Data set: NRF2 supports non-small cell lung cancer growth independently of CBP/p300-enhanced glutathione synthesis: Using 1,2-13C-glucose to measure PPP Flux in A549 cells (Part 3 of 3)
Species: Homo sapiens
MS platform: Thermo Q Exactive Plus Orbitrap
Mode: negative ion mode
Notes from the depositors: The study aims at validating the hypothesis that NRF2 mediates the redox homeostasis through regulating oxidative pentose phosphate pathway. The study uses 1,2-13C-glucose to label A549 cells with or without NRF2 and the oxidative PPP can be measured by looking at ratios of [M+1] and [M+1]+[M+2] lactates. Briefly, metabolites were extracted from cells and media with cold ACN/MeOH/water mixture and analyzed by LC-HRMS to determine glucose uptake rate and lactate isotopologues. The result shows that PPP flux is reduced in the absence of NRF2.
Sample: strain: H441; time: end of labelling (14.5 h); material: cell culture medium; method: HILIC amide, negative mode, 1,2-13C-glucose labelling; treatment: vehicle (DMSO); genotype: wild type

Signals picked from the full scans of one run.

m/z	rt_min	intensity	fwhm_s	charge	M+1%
439.265	0.95	1.3e5	2	-	-
309.280	0.95	1.3e5	3	-	-
658.517	0.96	1.2e6	3	1	35
488.238	0.96	1.2e6	3	1	30
126.904	0.96	8.9e5	3	-	-
507.030	0.96	7.0e5	4	1	42
365.267	0.96	6.6e5	4	1	24
359.047	0.96	6.0e5	3	1	27
329.270	0.96	5.0e5	3	-	-
389.076	0.96	4.6e5	3	1	23
186.113	0.96	4.0e5	3	-	-
369.301	0.96	3.9e5	2	1	18
357.014	0.96	3.7e5	3	-	-
431.032	0.96	3.4e5	2	-	-
104.024	0.96	3.0e5	3	-	-
421.299	0.96	2.7e5	2	-	-
70.816	0.96	2.5e5	3	-	-
343.285	0.96	2.4e5	3	-	-
383.190	0.96	2.3e5	4	-	-
522.083	0.96	2.1e5	4	-	-
337.187	0.96	2.1e5	3	-	-
567.535	0.96	1.9e5	2	-	-
381.241	0.96	1.5e5	2	-	-
147.011	0.96	1.4e5	13	-	-
221.154	0.96	1.4e5	3	-	-
449.043	0.96	1.4e5	4	-	-
656.069	0.96	1.3e5	3	-	-
285.011	0.96	1.3e5	3	-	-
359.084	0.96	1.2e5	2	-	-
128.034	0.96	1.2e5	5	-	-
171.831	0.96	1.1e5	3	-	-
207.138	0.96	1.1e5	3	-	-
197.092	0.96	1.0e5	7	-	-
359.030	0.96	1.0e5	1	-	-
141.091	0.96	1.0e5	8	-	-
120.019	0.96	1.0e5	5	-	-
394.843	0.96	9.4e4	4	-	-
630.485	0.96	1.1e6	3	1	39
225.007	0.96	9.2e5	3	-	-
410.221	0.96	8.0e5	3	1	24
417.251	0.96	6.8e5	3	-	-
417.322	0.96	3.5e5	3	-	-
539.504	0.96	3.1e5	2	1	39
117.018	0.96	2.8e5	6	-	-
390.240	0.96	2.6e5	3	-	-
259.813	0.96	2.4e5	3	-	-
345.032	0.96	2.2e5	2	-	-
277.166	0.96	2.0e5	3	-	-
389.291	0.96	1.6e5	4	-	-
403.289	0.96	1.5e5	2	-	-
196.010	0.96	1.4e5	3	-	-
226.006	0.96	1.3e5	4	-	-
278.148	0.96	1.1e5	3	-	-
282.995	0.96	1.0e5	2	-	-
227.004	0.96	9.3e4	5	-	-
295.155	0.96	9.3e4	2	-	-
240.064	0.97	6.6e5	4	-	-
92.024	0.97	6.1e5	3	-	-
376.042	0.97	1.8e5	4	-	-
323.220	0.97	1.8e5	4	-	-
279.160	0.97	1.7e5	2	-	-
258.242	0.97	9.0e4	3	-	-
219.102	0.97	1.0e6	3	1	18
253.217	0.97	3.5e5	4	-	-
285.065	0.97	2.2e5	3	-	-
413.222	0.97	2.1e5	4	-	-
511.472	0.97	1.7e5	3	-	-
93.035	0.97	1.6e5	3	-	-
484.782	0.97	1.5e5	3	-	-
138.029	0.97	1.3e5	2	-	-
203.110	0.97	1.2e5	2	-	-
126.055	0.97	8.6e4	5	-	-
588.232	0.97	8.5e4	4	-	-
299.044	0.98	7.9e5	3	1	13
495.300	0.98	1.8e5	2	-	-
482.783	0.98	1.6e5	4	-	-
632.492	0.98	1.6e5	2	-	-
201.112	0.98	1.3e5	4	-	-
317.054	0.98	1.2e5	3	-	-
211.133	0.98	1.2e5	4	-	-
523.331	0.98	1.2e5	2	-	-
257.239	0.98	1.3e6	3	-	-
119.016	0.98	1.2e6	7	-	-
298.046	0.98	1.1e6	3	-	-
315.058	0.98	8.1e5	3	-	-
237.149	0.98	6.4e5	3	1	16
433.012	0.98	5.4e5	3	1	38
277.144	0.98	4.7e5	4	-	-
63.808	0.98	2.5e5	3	-	-
315.254	0.98	2.4e5	4	-	-
99.924	0.98	2.2e5	9	-	-
193.090	0.98	2.2e5	3	-	-
353.209	0.98	1.8e5	3	-	-
267.233	0.98	1.6e5	5	-	-
96.008	0.98	1.5e5	6	-	-
169.122	0.98	1.1e5	44	-	-
325.275	0.98	1.0e5	2	-	-
95.980	0.98	9.4e4	6	-	-
177.091	0.98	9.2e4	2	-	-
337.236	0.98	9.3e5	3	1	17
73.028	0.98	5.9e5	59	-	-
171.102	0.98	3.7e5	5	-	-
301.238	0.98	3.6e5	3	1	20
392.846	0.98	3.2e5	7	-	-
375.024	0.98	2.3e5	4	-	-
505.049	0.98	2.3e5	3	-	-
393.268	0.98	2.2e5	3	-	-
279.233	0.98	2.1e5	4	-	-
451.022	0.98	1.8e5	3	-	-
187.097	0.98	1.8e5	4	-	-
88.969	0.98	1.8e5	3	-	-
235.133	0.98	1.6e5	2	-	-
298.239	0.98	1.6e5	3	-	-
316.057	0.98	1.5e5	2	-	-
283.421	0.98	1.3e5	2	-	-
142.040	0.98	1.3e5	4	-	-
153.029	0.98	1.3e5	3	-	-
375.258	0.98	1.1e5	3	-	-
166.014	0.98	1.0e5	4	-	-
463.309	0.98	1.0e5	2	-	-
95.979	0.98	9.1e4	7	-	-
492.181	0.99	5.1e5	4	1	33
156.000	0.99	3.4e5	87	-	-
317.212	0.99	2.1e5	4	-	-
358.993	0.99	2.0e5	7	-	-
514.018	0.99	2.0e5	2	-	-
207.011	0.99	9.8e5	3	1	14
101.023	0.99	8.7e5	3	-	-
130.040	0.99	2.5e5	3	-	-
118.040	0.99	2.4e5	4	-	-
171.065	0.99	1.7e5	12	-	-
327.057	0.99	1.7e5	9	-	-
323.189	0.99	1.5e5	2	-	-
355.158	0.99	1.4e5	3	-	-
155.107	0.99	1.3e5	7	-	-
144.056	0.99	1.3e5	3	-	-
120.037	0.99	1.2e5	2	-	-
605.042	0.99	1.0e5	1	-	-
309.205	0.99	8.5e4	2	-	-
158.060	1.00	5.0e5	3	-	-
390.847	1.00	2.5e5	15	-	-
178.061	1.00	2.3e5	3	-	-
156.997	1.00	2.1e5	7	-	-
390.204	1.00	1.6e5	2	-	-
305.082	1.00	1.6e5	2	-	-
294.982	1.00	1.2e5	4	-	-
169.086	1.00	1.2e5	4	-	-
285.029	1.00	1.2e5	4	-	-
86.023	1.00	1.1e5	7	-	-
209.118	1.00	1.0e5	8	-	-
137.034	1.00	9.6e4	7	-	-
187.060	1.00	9.1e4	8	-	-
427.032	1.00	2.9e5	2	1	30
213.185	1.00	2.7e5	7	-	-
333.220	1.00	2.5e5	2	-	-
116.024	1.00	2.2e5	3	-	-
528.070	1.00	2.1e5	3	-	-
433.317	1.00	1.8e5	2	-	-
299.223	1.00	1.8e5	2	-	-
145.050	1.00	1.7e5	4	-	-
107.024	1.00	1.5e5	3	-	-
165.022	1.00	1.5e5	11	-	-
337.025	1.00	1.4e5	2	-	-
119.946	1.00	1.4e5	8	-	-
92.032	1.00	1.2e5	3	-	-
112.954	1.00	1.2e5	3	-	-
378.053	1.00	1.1e5	2	-	-
137.985	1.00	1.0e5	4	-	-
113.023	1.00	9.8e4	1	-	-
198.113	1.00	9.7e4	2	-	-
454.051	1.01	1.1e6	2	1	26
179.037	1.01	8.4e5	116	-	-
249.970	1.01	7.6e5	148	-	-
114.933	1.01	7.2e5	10	-	-
277.181	1.01	6.3e5	3	-	-
118.926	1.01	4.9e5	7	-	-
199.006	1.01	3.6e5	3	-	-
62.243	1.01	3.1e5	89	-	-
119.975	1.01	2.3e5	7	-	-
162.055	1.01	2.2e5	3	-	-
210.931	1.01	2.2e5	7	-	-
445.200	1.01	2.0e5	2	-	-
606.047	1.01	1.8e5	3	-	-
448.174	1.01	1.8e5	2	-	-
309.171	1.01	1.6e5	5	-	-
304.078	1.01	1.1e5	2	-	-
180.839	1.01	1.0e5	1	-	-
128.034	1.01	9.8e4	2	-	-
593.130	1.01	8.7e4	3	-	-
421.155	1.01	8.6e4	2	-	-
155.070	1.01	1.8e5	8	-	-
128.996	1.01	1.3e5	2	-	-
239.201	1.01	1.3e5	2	-	-
295.228	1.01	1.2e5	4	-	-
421.281	1.01	1.2e5	2	-	-
130.956	1.01	8.3e4	7	-	-
106.040	1.01	6.7e5	1	-	-
107.035	1.02	3.0e5	2	-	-
132.055	1.02	2.1e5	3	-	-
134.035	1.02	1.7e5	3	-	-
